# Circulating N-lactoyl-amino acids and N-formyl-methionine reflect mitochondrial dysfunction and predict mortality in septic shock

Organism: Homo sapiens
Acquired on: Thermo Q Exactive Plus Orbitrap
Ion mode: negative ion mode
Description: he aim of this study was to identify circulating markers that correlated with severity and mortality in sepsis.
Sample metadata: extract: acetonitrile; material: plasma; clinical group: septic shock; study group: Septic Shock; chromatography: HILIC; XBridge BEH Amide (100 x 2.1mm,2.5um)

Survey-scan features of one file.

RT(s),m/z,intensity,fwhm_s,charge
92,239.165,2.6e6,7,1
92,137.024,1.6e6,9,-
93,169.123,1.7e7,7,1
93,348.103,1.4e7,7,1
93,816.576,9.0e6,8,1
93,213.063,2.3e6,7,1
93,351.102,2.2e6,7,1
93,390.113,2.0e6,6,1
93,766.539,1.9e6,5,1
93,762.508,1.8e6,5,-
93,844.607,1.6e6,8,1
93,192.066,1.4e6,6,-
94,157.123,8.3e6,6,1
94,223.098,5.9e6,9,1
94,818.591,3.8e6,7,1
94,247.073,2.5e6,5,2
94,799.561,1.4e6,7,1
95,167.035,1.8e7,5,1
95,246.577,7.6e6,6,2
95,213.150,5.7e6,6,1
95,167.108,4.3e6,6,1
95,148.040,3.5e6,5,-
95,463.101,3.2e6,5,-
95,445.190,2.9e6,7,1
95,215.165,2.2e6,5,-
95,194.046,1.9e6,5,-
96,156.996,7.0e7,5,1
96,246.075,6.8e7,6,1
96,186.052,6.5e7,5,1
96,112.015,4.1e7,5,1
96,143.108,2.4e7,5,1
96,168.041,1.4e7,5,1
96,165.092,1.3e7,5,1
96,142.026,7.5e6,5,-
96,229.058,6.6e6,3,1
96,123.020,6.6e6,3,-
96,222.029,6.2e6,3,-
96,138.031,6.0e6,3,-
96,187.134,5.6e6,6,1
96,232.059,4.0e6,6,2
96,155.046,3.9e6,3,1
96,156.042,3.8e6,3,-
96,95.025,3.0e6,5,-
96,151.040,2.9e6,5,1
96,185.118,2.7e6,5,1
96,422.128,2.7e6,6,1
96,101.025,2.4e6,6,1
96,107.050,2.3e6,5,-
96,211.134,2.2e6,6,-
96,224.026,2.1e6,3,-
96,453.177,2.0e6,5,1
96,311.223,1.8e6,5,1
96,201.150,1.3e6,3,-
98,316.115,8.4e6,5,1
98,182.046,8.2e6,13,1
98,208.976,4.9e6,11,1
98,435.160,2.9e6,5,1
98,498.290,2.9e6,5,1
98,233.013,1.4e6,12,-
99,129.056,7.6e7,7,1
99,101.061,2.4e6,20,-
99,423.239,2.1e6,6,1
99,439.168,1.5e6,5,1
100,249.048,3.0e6,7,1
100,368.093,2.7e6,7,1
102,254.623,2.6e6,5,2
103,554.346,2.2e6,5,1
106,87.009,2.7e6,4,-
106,146.966,2.3e6,7,-
108,87.009,5.0e6,9,1
108,179.058,3.0e6,13,1
109,263.023,3.1e6,12,1
109,90.019,2.5e6,11,-
109,114.020,1.7e6,7,1
109,141.092,1.6e6,15,1
111,416.157,2.3e7,8,1
111,87.009,4.8e6,8,1
112,468.188,2.7e6,8,1
112,134.007,1.7e6,9,1
113,205.044,3.0e6,16,1
113,211.084,1.6e6,10,1
114,243.056,2.8e6,12,1
116,115.040,1.3e7,15,1
116,254.982,1.1e7,8,1
116,168.981,4.6e6,13,1
116,155.002,1.8e6,15,1
119,78.595,3.3e6,7,-
119,115.076,2.4e6,8,1
119,129.056,1.8e6,9,-
122,165.056,3.0e6,19,-
122,353.179,1.7e6,14,1
122,101.061,1.4e6,8,-
123,78.918,1.4e6,5,-
125,115.076,2.1e6,5,-
127,159.103,1.6e6,23,1
129,433.087,6.3e7,13,1
129,80.917,4.4e6,9,-
129,78.919,4.0e6,12,-
129,353.143,3.5e6,25,1
130,121.029,1.8e6,8,1
132,112.015,3.5e6,8,1
133,151.051,3.4e6,12,1
133,211.072,2.2e6,11,1
134,112.015,4.0e6,7,1
134,353.139,3.2e6,29,1
135,254.623,1.6e6,20,2
136,353.161,3.9e8,30,1
136,707.330,6.1e7,29,1
136,177.128,8.3e6,30,1
136,78.595,3.4e6,18,-
137,194.997,2.7e6,13,1
140,78.595,2.8e6,6,-
141,723.323,2.0e6,15,1
143,101.025,7.1e6,16,1
143,101.061,1.8e6,42,-
151,131.071,1.1e7,18,1
152,204.067,2.6e6,16,1
153,369.156,2.7e7,22,1
153,192.067,3.4e6,11,1
153,236.093,2.5e6,9,1
153,115.040,2.5e6,10,1
153,255.631,2.3e6,7,2
153,87.009,1.5e6,5,-
154,206.082,3.8e6,12,1
154,213.086,2.3e6,9,2
154,389.091,2.1e6,12,1
154,172.958,2.0e6,9,-
154,268.029,1.9e6,11,1
154,263.078,1.9e6,9,2
154,89.025,1.4e6,13,-
155,288.620,7.1e6,10,2
155,514.284,5.6e6,11,1
155,94.981,4.1e6,10,-
155,285.207,2.0e6,13,1
157,448.307,2.0e7,11,1
157,116.929,1.8e6,15,-
158,90.019,3.4e7,4,-
158,245.093,1.1e7,10,1
159,87.009,6.8e7,11,1
159,90.019,3.6e7,11,-
159,149.028,4.5e6,11,1
162,210.044,1.7e6,10,1
163,85.005,1.4e6,24,-
165,161.046,2.5e6,10,1
166,140.047,1.3e7,16,1
166,110.036,2.1e6,10,1
166,197.022,1.7e6,10,1
169,221.067,4.1e6,12,1
169,369.080,1.9e6,19,1
175,117.056,4.7e7,25,1
175,184.036,1.1e7,26,-
176,134.061,4.3e6,13,-
176,131.071,2.0e6,11,1
176,357.109,1.9e6,17,1
176,110.036,1.8e6,7,-
177,87.009,3.2e7,8,1
178,151.061,2.6e6,10,1
180,246.044,3.6e6,12,1
180,167.035,2.4e6,14,1
182,131.071,2.2e6,12,-
184,110.036,1.4e6,11,-
187,141.017,3.8e6,25,1
193,243.062,2.4e6,9,1
194,181.051,2.6e7,6,-
194,279.039,2.6e7,8,1
194,191.020,1.7e7,15,1
194,129.019,1.3e7,13,1
194,177.023,7.8e6,19,1
194,238.049,3.5e6,8,1
195,178.051,2.7e8,10,1
195,112.052,1.1e8,9,1
195,188.035,1.7e7,8,1
195,134.061,7.6e6,10,1
195,150.025,5.2e6,5,-
195,144.045,3.4e6,9,1
195,134.895,3.2e6,16,-
196,214.028,1.1e7,10,1
198,148.028,2.2e7,9,1
198,92.928,7.4e6,14,-
198,383.135,2.7e6,8,1
198,353.161,2.7e6,15,1
198,217.027,1.5e6,10,1
198,96.970,1.4e6,8,-
198,257.151,1.4e6,12,1
200,193.062,6.9e6,9,1
200,255.135,4.1e6,16,1
200,404.103,4.1e6,13,1
200,368.126,3.1e6,15,1
200,385.151,1.7e6,10,1
201,181.051,5.2e7,9,1
201,197.045,6.0e6,10,1
201,211.049,2.6e6,7,1
201,199.038,2.1e6,7,1
201,209.033,1.9e6,8,1
204,281.055,1.9e7,9,1
205,92.928,5.4e6,19,-
207,157.037,4.6e6,8,1
208,248.023,2.4e6,11,1
214,215.015,2.0e6,10,1
216,180.053,1.8e6,8,1
218,243.135,6.5e6,6,1
218,385.151,2.0e6,6,1
218,82.954,1.3e6,20,-
219,263.628,6.6e6,6,2
219,528.264,4.5e6,6,1
220,241.120,9.3e6,7,1
220,89.025,4.5e6,11,-
220,92.035,3.2e6,9,-
220,199.038,2.7e6,12,1
220,102.020,1.9e6,6,1
221,263.104,3.4e8,6,1
221,145.062,1.5e7,6,1
221,224.079,1.2e7,8,1
221,299.080,1.0e7,6,1
221,103.040,8.0e6,8,-
221,260.056,5.5e6,9,1
221,197.068,3.4e6,9,1
221,264.101,2.3e6,7,-
221,127.051,1.7e6,6,-
222,128.035,1.5e6,7,-
223,311.071,3.7e7,6,1
223,283.082,3.7e7,5,1
223,182.028,2.4e7,5,1
223,101.024,1.6e7,5,-
223,166.018,3.6e6,6,1
223,196.028,3.2e6,6,-
223,319.059,1.8e6,5,-
223,180.012,1.5e6,5,-
225,103.040,1.6e8,3,1
225,124.991,6.8e7,3,1
225,215.073,3.5e7,5,1
225,218.092,1.3e7,5,1
225,214.077,8.4e6,5,1
225,89.025,6.0e6,11,1
225,93.997,4.6e6,3,-
225,75.009,2.8e6,16,-
225,217.096,2.8e6,3,-
225,300.039,2.7e6,8,1
225,183.139,2.4e6,5,-
225,449.112,2.3e6,5,1
225,255.233,2.1e6,19,1
225,249.044,2.1e6,5,-
225,275.094,1.9e6,5,-
225,94.981,1.4e6,5,-
225,107.062,1.4e6,6,-
225,237.025,1.4e6,3,-
225,260.096,1.4e6,7,-
225,147.066,1.3e6,5,-
226,102.028,7.6e6,5,1
226,195.033,3.9e6,7,1
226,92.035,3.8e6,13,-
226,180.034,3.4e6,6,-
226,159.030,3.0e6,5,-
226,234.081,1.5e6,6,-
227,464.302,2.1e7,6,1
228,194.046,1.5e7,5,1
228,225.024,7.6e6,6,-
228,237.077,7.5e6,5,1
228,233.084,6.4e6,6,1
228,230.997,4.8e6,5,1
228,224.028,1.9e6,6,-
228,500.279,1.6e6,7,1
228,232.087,1.3e6,7,-
229,216.981,2.8e7,6,1
229,251.094,2.1e6,6,-
230,92.928,8.7e6,12,-
230,262.039,7.2e6,6,1
230,94.925,5.9e6,12,-
230,181.072,2.2e6,8,1
230,273.146,1.9e6,6,1
230,121.051,1.7e6,8,-
232,336.073,4.6e6,5,1
232,195.052,3.2e6,6,1
233,134.895,9.9e6,7,-
233,308.078,8.5e6,6,1
233,246.992,5.4e6,5,1
233,307.119,4.9e6,5,1
233,136.892,3.1e6,7,-
233,269.067,2.1e6,5,-
233,511.291,1.5e6,5,1
234,201.054,2.6e6,9,1
234,287.054,2.2e6,7,1
235,117.056,4.9e6,5,1
235,241.145,1.4e6,5,-
238,129.019,4.2e6,10,1
239,99.046,2.5e6,6,1
242,300.040,2.4e6,5,1
243,141.017,5.4e6,12,-
243,133.051,3.1e6,6,1
244,203.083,2.2e7,6,1
244,188.056,5.3e6,6,1
244,165.019,3.3e6,5,-
244,227.104,2.0e6,5,-
244,155.010,1.9e6,5,1
244,539.250,1.8e6,5,1
244,111.020,1.6e6,5,-
245,349.017,7.3e6,5,1
245,129.019,3.5e6,5,-
245,87.045,3.1e6,5,-
245,541.265,2.6e6,5,1
245,91.029,1.6e6,5,-
246,164.072,1.3e8,7,1
246,257.035,1.6e7,5,1
246,215.033,3.2e6,6,-
246,147.045,2.6e6,7,1
246,350.001,2.0e6,5,-
247,103.040,1.5e8,3,-
247,187.042,3.8e7,5,1
247,190.052,3.5e7,5,1
247,186.045,9.7e6,5,1
247,189.056,8.4e6,5,1
247,193.062,7.8e6,5,-
247,87.009,2.8e6,8,-
247,192.066,2.1e6,6,-
247,179.056,2.0e6,7,-
247,196.047,1.9e6,6,-
247,221.012,1.9e6,6,-
247,224.022,1.8e6,6,-
247,261.007,1.8e6,5,-
247,182.066,1.8e6,5,-
247,201.038,1.7e6,6,-
249,89.025,8.2e8,7,1
249,92.035,4.4e8,7,1
249,90.028,2.9e7,7,-
249,719.888,2.4e6,6,1
249,207.077,1.5e6,7,1
249,115.020,1.3e6,9,-
250,103.040,7.6e8,6,1
250,201.058,3.4e7,6,1
250,104.044,3.4e7,6,1
250,204.068,1.6e7,6,1
250,200.061,9.2e6,6,1
250,203.071,3.8e6,6,-
250,193.071,2.5e6,5,1
251,215.073,1.8e7,5,1
251,214.077,4.5e6,5,1
251,207.087,2.2e6,5,-
251,229.069,1.7e6,5,-
252,280.070,2.6e6,6,-
252,244.094,2.1e6,6,-
254,130.087,1.4e8,5,1
254,189.040,4.2e7,6,1
254,965.894,1.9e6,3,1
256,73.030,2.8e6,3,1
257,126.905,6.4e6,5,-
257,86.208,3.0e6,6,-
257,269.055,2.5e6,8,1
257,879.896,2.2e6,6,1
257,865.879,1.6e6,6,1
257,906.942,1.5e6,5,1
258,775.849,6.2e7,7,1
258,130.051,1.9e7,5,1
258,835.868,1.4e7,7,1
258,811.824,8.9e6,9,1
258,88.041,4.6e6,5,1
258,837.845,2.7e6,7,1
258,135.068,2.7e6,3,-
258,233.078,2.4e6,6,1
258,541.265,2.4e6,6,1
258,143.046,1.8e6,6,1
259,243.062,1.3e7,6,1
259,90.028,1.9e6,5,-
261,183.016,5.2e6,8,1
263,103.040,4.2e7,8,-
263,218.103,4.7e6,5,1
264,244.094,1.4e6,7,1
265,119.035,7.9e7,7,1
265,149.045,7.9e6,11,1
265,120.038,3.5e6,7,1
265,158.082,2.9e6,6,1
266,130.087,7.2e7,6,1
268,346.089,4.8e6,7,1
270,152.996,2.4e6,5,-
271,160.062,1.7e7,5,1
271,151.061,8.0e6,6,1
271,256.059,2.3e6,7,1
271,187.038,1.4e6,6,1
272,89.025,1.5e7,7,-
272,144.067,1.1e7,6,1
272,137.036,7.7e6,6,1
272,311.116,2.7e6,5,1
272,93.046,2.0e6,6,1
272,133.051,1.4e6,6,-
273,116.035,9.2e6,5,1
273,369.134,2.5e6,6,1
273,130.051,2.2e6,6,1
273,300.112,1.8e6,5,1
273,142.051,1.7e6,7,1
273,74.025,1.5e6,7,-
274,148.044,2.9e7,7,-
274,75.009,3.4e6,6,-
274,222.135,2.2e6,18,1
274,279.089,1.9e6,7,1
274,371.149,1.6e6,6,1
276,144.030,5.8e6,6,-
276,126.020,3.8e6,6,1
276,222.098,1.7e6,7,1
277,151.007,4.0e6,11,1
277,129.019,2.6e6,8,1
277,147.030,2.5e6,6,1
